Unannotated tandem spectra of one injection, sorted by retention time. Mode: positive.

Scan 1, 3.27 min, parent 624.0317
Peak m/z, norm. int. %
393.9689, 3
415.9712, 2
455.9862, 3
475.9917, 2
477.9884, 5
540.0047, 13
558.0154, 5
622.0281, 100
624.0301, 3

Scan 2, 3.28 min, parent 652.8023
Peak m/z, norm. int. %
110.0690, 11
129.1015, 100
129.1310, 19
130.0859, 16
142.0995, 12
167.0920, 11
173.1257, 14
200.1053, 12
209.0898, 15
213.0893, 30
226.1189, 40
227.0634, 15
240.1330, 12
244.1229, 24
258.1458, 37
276.1487, 13
279.1054, 11
313.1423, 17
337.1410, 16
342.1358, 15
344.1301, 24
355.1518, 21
359.1523, 12
403.9286, 15
468.2073, 11
490.2294, 11
517.1970, 14
522.7611, 13
541.7510, 12
544.1977, 22
544.2612, 13
589.3191, 16
592.3973, 13
621.4755, 11
622.0129, 15
652.8021, 39

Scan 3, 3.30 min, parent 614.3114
Peak m/z, norm. int. %
102.0497, 25
131.1147, 44
132.1261, 32
155.0824, 27
172.1105, 23
175.1172, 22
182.0919, 21
183.0757, 23
183.1479, 46
197.1272, 20
201.0842, 33
208.0942, 23
209.1002, 23
211.1458, 51
212.1067, 22
214.1567, 22
218.1501, 27
225.1267, 34
230.1832, 20
231.0972, 21
242.1478, 100
258.1035, 23
313.1862, 43
321.1813, 21
328.1106, 23
329.1446, 26
329.1787, 44
339.2007, 36
342.0907, 25
360.1028, 40
410.2364, 30
428.2310, 27
431.1439, 31
506.2527, 26
556.3386, 93
557.3442, 34

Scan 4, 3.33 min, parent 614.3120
Peak m/z, norm. int. %
129.0637, 11
129.1017, 17
131.1171, 55
147.1106, 18
152.1085, 11
155.0804, 18
172.1075, 16
183.1492, 15
197.1227, 11
200.1010, 15
201.0849, 16
208.0981, 28
211.1419, 13
214.1551, 18
218.1495, 33
225.1245, 31
228.1689, 18
242.1491, 100
243.1486, 14
313.1858, 14
314.1952, 13
328.1135, 14
328.1948, 27
329.1816, 39
339.2019, 24
340.2011, 11
346.2029, 21
360.1048, 11
410.2389, 15
431.1442, 12
457.1560, 13
541.1923, 17
548.7643, 18
556.3452, 40
557.3441, 22
557.7712, 16

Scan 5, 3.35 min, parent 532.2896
Peak m/z, norm. int. %
104.0528, 40
120.0793, 19
129.1016, 28
130.0940, 18
151.1210, 11
156.1127, 21
158.0931, 19
167.1244, 16
172.1116, 11
173.0959, 11
175.1210, 45
186.1234, 13
197.1277, 19
198.1191, 11
201.1194, 11
205.1074, 13
217.0950, 13
226.0662, 11
245.0916, 13
271.1783, 25
286.1889, 19
298.1252, 11
320.2136, 12
329.3054, 11
330.9941, 12
351.1151, 13
366.6935, 12
375.6619, 12
402.2124, 13
436.6742, 12
457.3033, 12
473.1558, 11
490.2709, 12
496.8748, 12
515.1718, 12
532.2863, 100

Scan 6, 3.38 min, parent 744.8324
Peak m/z, norm. int. %
129.1054, 13
130.0887, 26
147.1132, 33
169.1378, 13
227.0635, 22
240.1075, 11
248.1600, 25
288.1230, 24
316.1150, 61
349.2091, 12
387.1514, 15
405.1496, 10
442.1518, 10
480.2123, 16
484.2812, 10
486.2111, 10
488.2178, 10
498.6822, 12
508.1982, 11
511.9378, 11
513.1003, 10
557.7518, 10
575.2640, 11
591.3302, 10
591.7970, 10
601.6174, 10
622.0206, 11
630.4534, 10
656.5995, 10
662.7693, 10
685.7500, 10
699.0780, 10
705.9694, 19
725.3361, 11
739.4365, 15
744.8310, 100

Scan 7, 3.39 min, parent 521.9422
Peak m/z, norm. int. %
101.0712, 28
112.0885, 29
129.0994, 45
130.1047, 19
136.0747, 100
147.1090, 21
155.0807, 18
157.0961, 17
172.1101, 17
175.0497, 18
181.0976, 19
186.1202, 25
200.1058, 17
207.1141, 22
235.1245, 21
245.0874, 18
249.1252, 19
252.1003, 17
257.1573, 19
258.1451, 46
264.1335, 22
268.1446, 19
269.1669, 16
271.1535, 18
277.1190, 18
282.1432, 20
299.1767, 18
307.6639, 27
315.1640, 19
316.6739, 28
389.1875, 21
404.1965, 22
422.2420, 16
438.2314, 26
496.2698, 16
509.2570, 16

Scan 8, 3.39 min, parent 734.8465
Peak m/z, norm. int. %
143.1168, 9
145.0626, 12
173.0972, 8
175.0652, 9
187.0676, 13
199.0670, 8
201.0911, 8
217.0797, 13
227.0646, 51
228.0717, 15
245.0780, 38
246.1120, 9
248.1617, 11
258.1072, 23
270.1140, 8
274.1009, 20
275.0976, 10
286.0984, 17
288.1189, 29
313.1961, 8
316.1133, 100
317.1124, 29
349.2089, 21
355.1175, 9
357.1482, 9
387.1499, 42
388.1540, 19
399.2070, 7
462.2874, 11
484.2135, 11
486.2236, 13
570.3083, 8
583.2332, 8
678.3666, 8
719.3281, 9
721.3289, 9

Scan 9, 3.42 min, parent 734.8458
Peak m/z, norm. int. %
102.0557, 8
157.0548, 9
183.0758, 8
187.0679, 10
189.0857, 10
200.0989, 8
227.0637, 17
227.1526, 11
245.0739, 26
248.1593, 13
288.1172, 22
298.1054, 10
299.1000, 8
304.1517, 9
316.1134, 100
317.1171, 17
325.1937, 8
328.1433, 9
349.2039, 20
387.1467, 78
388.1453, 8
391.2066, 8
423.1967, 9
463.3031, 9
474.1748, 11
486.2119, 14
510.3180, 8
518.2465, 10
547.2902, 13
568.3822, 10
591.3419, 12
603.2518, 9
622.0319, 14
633.2863, 12
685.3226, 8
721.3448, 9

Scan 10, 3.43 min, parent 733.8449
Peak m/z, norm. int. %
102.0529, 14
107.9077, 10
109.0769, 9
110.0686, 12
117.0671, 10
118.0661, 10
140.0689, 11
145.0631, 15
159.0795, 16
227.0625, 19
235.0612, 9
245.0725, 37
246.0750, 12
248.1598, 12
258.1185, 13
274.0999, 14
288.1149, 18
289.1129, 15
300.1375, 12
316.1121, 100
317.1181, 31
345.1448, 12
350.2100, 25
357.1850, 10
369.1442, 11
387.1490, 25
388.1553, 10
402.2065, 10
405.2015, 10
447.2594, 12
462.3008, 15
486.2169, 29
520.1952, 12
562.2542, 13
622.0184, 12
725.0840, 10

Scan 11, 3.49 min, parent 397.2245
Peak m/z, norm. int. %
115.9575, 100
120.0800, 80
129.1026, 23
130.0864, 25
133.9666, 19
147.1106, 59
157.0972, 19
157.1334, 22
162.0926, 38
167.0728, 22
170.0794, 22
171.1108, 21
173.1308, 31
175.1058, 16
181.0973, 28
185.0874, 16
199.1062, 19
201.1199, 22
207.1124, 46
215.1141, 18
217.1323, 25
218.1325, 21
228.9859, 16
230.1486, 20
238.1159, 20
239.1461, 16
248.1596, 82
250.9106, 16
282.1432, 49
285.1442, 20
301.1808, 19
302.6851, 16
319.1988, 23
349.2037, 54
359.1799, 22
373.9599, 17

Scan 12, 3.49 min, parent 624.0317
Peak m/z, norm. int. %
393.9699, 3
415.9709, 3
455.9863, 3
475.9919, 3
477.9869, 5
540.0051, 12
558.0138, 5
622.0283, 100
624.0300, 2

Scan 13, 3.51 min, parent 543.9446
Peak m/z, norm. int. %
129.1013, 100
130.0852, 33
136.0715, 18
145.0594, 52
152.0569, 19
155.0847, 22
161.0929, 21
183.1127, 39
185.0910, 35
189.0865, 28
195.0787, 32
201.1228, 33
213.0908, 82
222.1250, 20
226.1550, 74
227.1486, 27
240.1328, 24
246.1817, 24
258.1498, 19
270.0955, 23
284.1207, 54
286.1326, 28
298.1379, 18
325.2203, 21
326.2216, 26
340.2089, 19
355.1601, 27
383.1891, 19
387.2133, 21
408.1875, 24
423.1433, 18
436.1833, 31
447.2268, 21
471.3254, 32
472.3240, 20
496.2827, 22

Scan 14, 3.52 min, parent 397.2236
Peak m/z, norm. int. %
110.0719, 25
114.9875, 20
115.9579, 50
120.0806, 100
121.0814, 20
127.0879, 19
129.1039, 43
130.0863, 56
133.0985, 18
133.9687, 20
136.0352, 17
138.9429, 17
147.1125, 39
171.1137, 35
173.1299, 21
174.1322, 18
181.0968, 34
201.1209, 20
204.1348, 20
209.1006, 28
213.1687, 19
217.1219, 22
230.1469, 20
231.1322, 21
244.1684, 23
248.1622, 50
249.1590, 22
280.3170, 18
282.1376, 19
295.1776, 23
301.1785, 31
302.1557, 22
329.9665, 23
349.2049, 24
351.9607, 24
393.9652, 20

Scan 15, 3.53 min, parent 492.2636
Peak m/z, norm. int. %
102.0565, 25
110.0684, 23
120.0817, 27
127.0497, 20
129.1022, 65
145.0585, 21
147.1130, 42
189.0862, 36
196.1048, 19
200.0961, 19
203.0605, 23
207.1188, 24
224.1697, 27
244.1647, 100
245.1699, 20
252.1325, 16
254.1073, 22
256.1235, 22
266.1144, 20
281.1908, 18
282.1828, 20
283.1382, 23
301.1550, 18
302.1366, 16
361.2070, 16
368.1889, 19
370.1767, 28
371.1670, 27
373.1471, 18
389.1675, 26
396.1664, 16
401.1389, 18
414.2334, 27
426.2658, 19
482.1725, 17
483.2612, 16

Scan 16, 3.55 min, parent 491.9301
Peak m/z, norm. int. %
102.0547, 28
129.1017, 69
130.0863, 17
147.1121, 28
153.1002, 21
157.0596, 20
159.0927, 16
171.1100, 18
175.0707, 26
186.1234, 32
187.1046, 23
189.0854, 22
199.0725, 19
201.1186, 23
211.1433, 21
213.0852, 19
217.0793, 20
226.1522, 23
238.1128, 21
244.1657, 100
245.1653, 17
272.0872, 39
283.1383, 53
284.1189, 21
290.0991, 23
301.1497, 27
302.1375, 21
357.2457, 40
370.1717, 32
388.1750, 19
389.1676, 38
396.2195, 31
400.2208, 22
401.1244, 19
414.2350, 32
430.2174, 19

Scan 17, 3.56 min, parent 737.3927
Peak m/z, norm. int. %
129.1027, 46
147.0674, 16
147.1146, 18
173.0603, 17
218.1478, 17
226.1538, 15
244.1631, 100
245.1682, 33
260.1347, 17
283.1404, 18
284.1500, 19
300.1871, 23
301.1434, 24
310.1371, 21
316.1133, 17
334.2027, 15
357.2430, 28
370.2848, 17
387.1404, 18
396.2179, 27
400.2652, 16
414.2327, 36
430.2228, 19
454.1721, 15
460.2020, 16
513.2947, 17
520.8611, 16
582.3505, 16
596.0975, 16
600.2953, 15
622.0187, 21
622.1756, 15
651.3595, 26
715.7149, 18
729.3752, 19
737.3953, 77

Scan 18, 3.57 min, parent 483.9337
Peak m/z, norm. int. %
110.0711, 76
129.0996, 61
143.0820, 24
143.1181, 43
156.0764, 90
157.1019, 29
158.0897, 29
159.0927, 26
159.1143, 25
161.0713, 39
169.1352, 27
171.0777, 24
171.1103, 40
171.1482, 100
181.1111, 28
186.0882, 38
189.0647, 31
200.1401, 24
201.1233, 23
202.1234, 23
213.0945, 25
227.1768, 38
228.1303, 61
245.1359, 30
248.1481, 41
255.1291, 27
257.1253, 27
266.1605, 39
267.1563, 25
269.1200, 24
273.1300, 24
276.1328, 24
319.1411, 27
382.6803, 25
481.2775, 26
482.2571, 25

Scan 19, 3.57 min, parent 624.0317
Peak m/z, norm. int. %
393.9703, 3
455.9867, 2
475.9926, 3
477.9882, 5
540.0057, 15
541.0070, 2
558.0165, 5
622.0284, 100
624.0303, 2

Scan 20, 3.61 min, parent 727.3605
Peak m/z, norm. int. %
102.0799, 18
156.0762, 20
171.1507, 18
181.0978, 28
183.1486, 18
199.1068, 17
201.1223, 17
209.0944, 42
211.1449, 27
218.1476, 36
228.1702, 17
242.1494, 42
294.1762, 31
327.2081, 18
328.1918, 26
329.1817, 27
339.2028, 39
340.2004, 25
346.2052, 39
410.2414, 38
450.2383, 31
451.2423, 26
452.2423, 21
460.3029, 17
521.2673, 24
522.2801, 22
528.1974, 26
540.2821, 17
548.7843, 22
549.2632, 23
556.3388, 100
557.3447, 32
567.0455, 19
622.0266, 23
718.8575, 19
727.3583, 62

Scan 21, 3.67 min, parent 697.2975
Peak m/z, norm. int. %
120.0790, 28
136.0764, 28
140.0689, 15
141.0647, 11
147.1134, 12
175.1176, 40
193.1281, 18
217.1389, 12
245.1243, 31
246.1349, 17
256.0929, 16
271.8681, 12
272.1790, 18
289.0780, 14
307.6849, 14
314.1231, 20
321.0867, 14
385.2685, 12
409.2171, 23
410.2210, 15
420.8908, 11
429.7193, 15
439.2106, 12
466.7531, 14
500.2969, 13
503.2481, 11
531.7370, 12
534.7698, 13
534.8665, 12
556.6198, 14
600.2855, 12
640.7444, 12
655.8807, 12
671.3174, 12
679.2680, 11
697.2930, 100

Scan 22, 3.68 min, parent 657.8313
Peak m/z, norm. int. %
129.1013, 25
146.0580, 18
169.0957, 53
173.0897, 18
175.1208, 43
179.0881, 25
186.1244, 47
195.1163, 24
197.0986, 25
201.0827, 22
214.1161, 100
215.1043, 55
224.1034, 20
232.1376, 19
244.1003, 23
258.1081, 33
268.1584, 25
285.1883, 20
296.1555, 23
313.1093, 21
313.1862, 21
337.1745, 20
339.1966, 25
344.1513, 30
345.1490, 18
370.1660, 19
397.2113, 19
416.2526, 28
428.2111, 21
429.2285, 18
458.1876, 20
459.1949, 20
530.2520, 18
546.2772, 21
558.9370, 18
640.3276, 18

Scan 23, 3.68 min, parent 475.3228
Peak m/z, norm. int. %
102.0560, 7
129.1014, 33
130.0509, 6
130.1048, 7
136.0739, 13
139.0837, 7
147.1106, 10
158.0908, 6
159.0894, 6
171.1134, 9
180.1142, 6
181.0966, 7
185.0900, 6
187.1065, 6
195.0913, 5
195.1155, 6
197.1242, 5
201.0871, 8
209.0878, 7
209.1143, 6
213.0834, 5
214.0851, 6
215.1370, 9
226.1188, 6
234.1479, 11
238.0918, 5
244.1288, 12
255.1385, 7
278.1753, 5
304.1483, 6
323.1406, 5
362.2461, 7
392.1946, 6
400.2289, 6
413.1688, 6
475.3234, 100

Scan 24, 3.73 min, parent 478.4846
Peak m/z, norm. int. %
102.0536, 10
110.0707, 10
120.0791, 8
129.0646, 10
129.1013, 100
130.1074, 9
131.0688, 9
136.0744, 19
147.1145, 15
157.0948, 12
170.0578, 8
184.1085, 12
187.1004, 8
192.0914, 8
197.1252, 14
199.1081, 9
201.0855, 13
209.0915, 19
213.0874, 24
214.0869, 9
215.1387, 11
219.0780, 16
226.1179, 18
234.1427, 17
240.1338, 17
241.1264, 8
244.1251, 10
247.0753, 8
299.1380, 8
341.1684, 8
355.1868, 9
370.1698, 9
406.2147, 9
427.1901, 8
457.2096, 15
476.3242, 14

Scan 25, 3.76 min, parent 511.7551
Peak m/z, norm. int. %
102.0570, 9
110.0707, 41
115.0847, 12
116.0691, 16
129.1010, 23
132.0776, 16
136.0749, 41
155.0812, 10
157.1312, 15
158.0924, 10
159.0905, 100
170.0590, 13
173.0927, 15
175.1196, 44
176.1205, 14
181.1056, 13
185.1279, 10
186.1218, 16
187.0885, 15
193.1123, 10
209.0991, 15
215.1390, 15
244.1303, 10
247.1077, 10
252.1065, 10
258.1144, 17
266.1217, 22
269.1252, 19
287.1352, 12
304.1598, 33
372.2039, 9
404.2146, 9
417.2462, 32
471.2572, 11
483.2561, 12
488.2794, 40

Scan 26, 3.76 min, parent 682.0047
Peak m/z, norm. int. %
110.0723, 12
115.0842, 11
129.0993, 24
130.0647, 18
132.0820, 13
142.0687, 11
143.0791, 13
158.0591, 12
159.0906, 100
160.0928, 17
169.0933, 10
175.1194, 32
185.0984, 10
185.1344, 10
186.1229, 11
187.1405, 9
201.0876, 13
209.1023, 12
226.1216, 12
266.1224, 15
330.1747, 11
337.1581, 10
365.1884, 10
413.2635, 11
470.1992, 10
533.2567, 10
540.0046, 13
544.2872, 12
568.2891, 12
599.3190, 11
621.3497, 12
622.0266, 47
623.0349, 18
634.9790, 12
652.3158, 10
682.0052, 18

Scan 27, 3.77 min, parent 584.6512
Peak m/z, norm. int. %
65.8899, 16
101.0749, 22
127.0917, 26
129.1028, 31
130.0827, 23
131.0769, 18
147.1110, 20
159.0812, 24
172.1066, 27
175.1174, 20
185.0567, 14
197.1295, 18
212.0631, 15
215.1172, 19
227.0987, 23
228.1827, 14
235.1240, 23
253.0922, 18
255.1432, 16
259.1021, 22
261.1436, 15
266.1144, 16
272.1694, 100
274.1042, 36
329.9666, 16
356.9794, 14
399.8392, 14
400.2292, 14
418.9576, 16
432.6824, 17
451.2543, 14
459.2858, 36
529.2657, 16
558.0208, 35
580.8817, 14
582.6482, 14

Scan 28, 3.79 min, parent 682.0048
Peak m/z, norm. int. %
102.0517, 13
110.0700, 20
129.1007, 20
130.0671, 10
132.0834, 10
136.0743, 11
143.0791, 21
143.1192, 10
153.1166, 10
159.0907, 100
160.0939, 17
175.1169, 33
181.1088, 12
187.0835, 12
209.1015, 16
230.1298, 15
244.1036, 16
258.1259, 17
266.1191, 12
285.1442, 10
287.1323, 10
311.2085, 10
346.1849, 18
355.1747, 13
413.2551, 10
440.2360, 12
440.7175, 12
461.2615, 12
475.2186, 10
489.2771, 17
497.2577, 10
568.2808, 12
617.3192, 19
622.0266, 66
623.0346, 27
682.0030, 29

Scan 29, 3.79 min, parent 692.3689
Peak m/z, norm. int. %
104.0527, 20
129.0991, 43
130.0846, 19
147.1174, 26
153.0969, 19
154.0538, 14
155.0816, 17
159.0885, 19
175.1189, 17
199.1122, 20
200.1024, 18
203.1040, 14
209.0481, 14
218.1466, 20
228.1093, 15
229.1028, 17
245.0898, 17
256.0957, 17
284.1574, 18
329.1879, 25
337.1512, 17
371.2082, 29
398.1893, 14
514.2805, 24
540.0112, 46
567.1824, 14
582.0146, 20
585.3303, 16
602.0201, 35
647.9758, 23
649.9808, 15
654.5611, 15
668.0073, 16
677.9391, 14
688.7134, 14
692.3669, 100

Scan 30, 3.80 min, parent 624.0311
Peak m/z, norm. int. %
331.9540, 2
393.9710, 3
413.9756, 2
415.9712, 2
475.9940, 3
477.9889, 5
540.0043, 13
558.0143, 5
622.0286, 100
624.0313, 2

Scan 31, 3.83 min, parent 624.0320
Peak m/z, norm. int. %
393.9707, 3
413.9765, 2
415.9719, 2
455.9866, 3
475.9918, 3
477.9885, 5
540.0051, 13
541.0078, 2
558.0169, 4
622.0284, 100
624.0311, 3

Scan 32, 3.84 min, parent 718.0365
Peak m/z, norm. int. %
102.0517, 19
129.1004, 100
155.0794, 17
195.0930, 21
198.1199, 13
213.0840, 23
227.0620, 12
240.1312, 17
244.1287, 42
260.1912, 27
278.1654, 12
297.1260, 15
313.1480, 22
332.1275, 12
345.1884, 12
416.1882, 15
475.3240, 14
488.8119, 12
507.2252, 13
524.7336, 12
543.2402, 16
544.2150, 17
546.7100, 17
550.1777, 12
571.6706, 12
572.3191, 13
576.3243, 12
619.3839, 13
620.4691, 12
622.0423, 16
675.0199, 14
688.0610, 15
706.9144, 14
708.4127, 12
709.7217, 13
718.0349, 42

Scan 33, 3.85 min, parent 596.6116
Peak m/z, norm. int. %
102.0525, 17
110.0719, 14
115.0837, 17
116.0710, 17
136.0755, 100
137.0790, 23
153.0649, 16
158.0953, 17
159.0717, 18
166.0580, 15
175.1202, 33
200.1369, 16
211.1020, 14
213.1610, 24
226.1160, 14
258.1130, 29
258.1420, 17
265.1134, 16
276.9949, 15
282.1612, 18
284.0851, 13
286.1451, 16
301.1116, 20
308.1844, 14
309.1775, 14
330.6977, 13
331.1897, 16
345.2232, 27
358.1724, 14
375.1876, 17
379.7331, 16
454.1989, 18
474.2652, 51
475.2608, 16
540.2437, 14
573.3361, 52

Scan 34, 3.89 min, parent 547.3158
Peak m/z, norm. int. %
115.0863, 19
129.1014, 40
158.0916, 12
171.1122, 17
175.1182, 37
181.0963, 19
183.1131, 15
183.1497, 11
185.1647, 17
187.1421, 12
198.1239, 30
199.1059, 20
200.1364, 11
201.1222, 34
210.1569, 9
215.1374, 12
226.1176, 100
228.1706, 13
229.1194, 29
245.1247, 22
254.1618, 10
262.1505, 17
312.1901, 11
325.1864, 46
326.1880, 10
344.1947, 11
361.2180, 38
394.2065, 13
412.2167, 16
450.7586, 10
451.2602, 12
453.2790, 16
472.2519, 13
490.2593, 62
491.2638, 22
495.2552, 12

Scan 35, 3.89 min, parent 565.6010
Peak m/z, norm. int. %
102.0565, 16
120.0804, 12
129.1014, 100
130.0834, 13
130.1025, 10
147.1099, 15
184.1077, 9
185.0914, 11
195.1142, 14
197.1255, 11
201.0856, 14
201.1205, 11
203.0818, 10
209.0927, 17
213.0856, 39
219.0810, 11
226.1182, 34
227.1178, 8
240.1335, 32
244.1280, 16
258.1469, 18
262.1391, 25
296.1238, 8
341.1958, 8
344.1278, 13
345.1325, 8
355.1593, 9
356.1696, 9
374.1597, 10
405.2070, 11
409.2068, 31
415.1682, 14
446.2133, 9
519.2943, 10
520.2347, 10
537.2991, 12

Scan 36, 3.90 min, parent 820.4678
Peak m/z, norm. int. %
115.0860, 28
129.0996, 39
175.1210, 24
198.1225, 21
210.1604, 14
226.1184, 100
227.1198, 24
228.1387, 16
262.1491, 21
294.1885, 16
325.1903, 53
326.1946, 23
330.1510, 12
361.2190, 13
412.2137, 32
433.0013, 12
435.8345, 16
465.2752, 13
498.2423, 27
500.2740, 13
540.3141, 13
568.3207, 14
599.5787, 14
644.0081, 16
656.3582, 15
676.3390, 14
689.3848, 17
694.6912, 20
698.8734, 14
706.8871, 84
707.3873, 46
707.8837, 21
708.4112, 19
770.7775, 13
818.3279, 13
820.4756, 88

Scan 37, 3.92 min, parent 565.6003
Peak m/z, norm. int. %
102.0536, 11
120.0788, 12
129.1022, 100
139.0851, 10
147.1100, 10
171.1087, 11
173.0895, 12
185.0934, 21
195.1153, 9
197.1267, 12
201.0889, 12
209.0911, 12
213.0847, 27
214.0837, 12
215.1394, 12
219.0785, 11
226.0840, 9
226.1188, 37
240.1325, 25
244.1259, 18
262.1414, 22
318.1144, 9
332.1321, 10
344.1295, 18
345.1242, 11
361.1466, 9
387.1922, 10
391.1905, 12
405.2121, 12
409.2070, 22
410.2086, 11
415.1630, 16
470.2333, 9
502.2366, 9
516.2061, 11
537.2983, 11

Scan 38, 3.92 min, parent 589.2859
Peak m/z, norm. int. %
120.0789, 38
129.1021, 100
136.0780, 24
141.1010, 19
167.0832, 20
173.1299, 17
187.0653, 19
200.1420, 18
201.1203, 22
207.1117, 24
213.0864, 26
214.0829, 21
218.1457, 27
226.1182, 48
240.1344, 22
241.0861, 18
244.1288, 63
256.1291, 21
263.0985, 20
285.1293, 24
297.1618, 17
298.1389, 17
316.1642, 21
344.1241, 17
360.1201, 20
401.1470, 28
443.6891, 20
454.1762, 19
456.2035, 19
460.2176, 17
461.2532, 18
463.2438, 17
529.2482, 17
549.2658, 31
569.2495, 26
570.2630, 31

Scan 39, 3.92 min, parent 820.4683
Peak m/z, norm. int. %
129.1040, 45
171.1167, 26
198.1229, 20
199.0558, 21
210.1517, 17
211.1239, 21
226.1189, 100
228.1645, 25
325.1871, 37
326.2247, 23
329.1407, 17
367.2578, 17
412.2155, 19
450.7682, 25
495.2472, 17
513.2695, 21
530.6586, 18
540.2237, 22
543.2114, 16
555.8077, 18
590.3225, 23
609.3649, 19
635.3951, 19
635.9122, 17
639.0126, 18
677.8564, 18
698.3392, 17
699.3624, 16
706.8901, 60
707.3956, 38
707.8722, 18
740.4057, 27
756.9473, 19
767.9180, 17
770.8217, 17
820.4714, 66

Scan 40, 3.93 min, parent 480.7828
Peak m/z, norm. int. %
110.0703, 13
120.0793, 100
121.0831, 12
129.1012, 12
136.0733, 13
159.0896, 10
165.1058, 24
168.1178, 9
175.1187, 19
183.1109, 9
186.0856, 26
187.1537, 11
209.0971, 10
212.1385, 11
226.0853, 10
226.1190, 11
226.1539, 15
252.0907, 13
257.1584, 10
258.1004, 9
270.9304, 9
274.1808, 14
275.1497, 12
276.1318, 19
280.2039, 11
297.1176, 10
298.2051, 20
299.1708, 18
324.0678, 9
338.1071, 10
363.2033, 10
364.6672, 11
370.2397, 17
387.2691, 20
410.2063, 15
455.5090, 10

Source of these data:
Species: Homo sapiens
MS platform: maXis
Method: aqueous extract, maXis
Material: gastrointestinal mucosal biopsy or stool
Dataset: Human dataset
Keywords: Human, Gastrointestinal tract
Accession: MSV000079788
